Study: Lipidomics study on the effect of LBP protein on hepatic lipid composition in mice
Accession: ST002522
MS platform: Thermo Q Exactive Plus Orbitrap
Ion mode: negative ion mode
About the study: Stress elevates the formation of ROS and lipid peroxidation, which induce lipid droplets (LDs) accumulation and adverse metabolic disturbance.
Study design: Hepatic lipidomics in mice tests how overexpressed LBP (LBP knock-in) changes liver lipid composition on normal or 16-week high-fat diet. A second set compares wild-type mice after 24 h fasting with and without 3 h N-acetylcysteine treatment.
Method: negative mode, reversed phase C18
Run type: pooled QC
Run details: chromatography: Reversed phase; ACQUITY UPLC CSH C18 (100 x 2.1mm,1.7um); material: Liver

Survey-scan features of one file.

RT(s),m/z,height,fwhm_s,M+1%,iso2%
570,920.5576,5.8e5,8,-,-
570,213.3940,1.8e5,6,-,-
571,207.3936,8.8e5,7,-,-
571,207.1490,7.7e5,7,-,-
571,207.3998,4.3e5,8,-,-
571,818.5420,3.0e5,7,-,-
571,1638.1515,2.6e5,7,-,-
571,820.5427,2.5e5,5,-,-
571,958.5301,2.1e5,8,-,-
571,1586.1255,2.0e5,5,-,-
571,314.2397,9.8e4,19,-,-
572,768.5532,8.9e5,5,41,-
572,801.5586,4.8e5,8,-,-
572,728.5194,2.4e5,9,-,-
572,1575.1135,2.4e5,12,-,-
574,1480.0268,3.5e5,7,95,-
574,844.4615,2.4e5,5,-,-
574,1567.0669,2.3e5,5,-,-
574,213.1114,1.7e5,36,-,-
574,309.2049,1.6e5,47,-,-
575,880.5920,5.1e5,16,-,-
575,814.4969,3.6e5,5,66,-
575,836.5770,2.7e5,11,41,-
575,850.4784,2.7e5,9,-,-
575,213.6525,1.4e5,9,-,-
575,241.0235,1.0e5,31,-,-
576,1524.0917,5.6e5,11,84,42
576,1452.8466,2.6e5,5,75,-
576,1639.1572,2.0e5,8,-,-
576,229.1425,1.4e5,19,-,-
576,343.2465,1.1e5,27,-,-
576,211.1320,1.1e5,27,-,-
578,922.5737,9.0e5,7,49,15
578,1456.0300,5.8e5,6,107,36
578,908.5581,4.4e5,7,79,-
578,1536.0909,2.8e5,13,106,-
578,213.6467,2.7e5,8,-,-
578,213.8980,1.3e5,5,-,-
579,1426.8325,6.9e5,7,73,33
579,871.5677,4.9e5,7,-,-
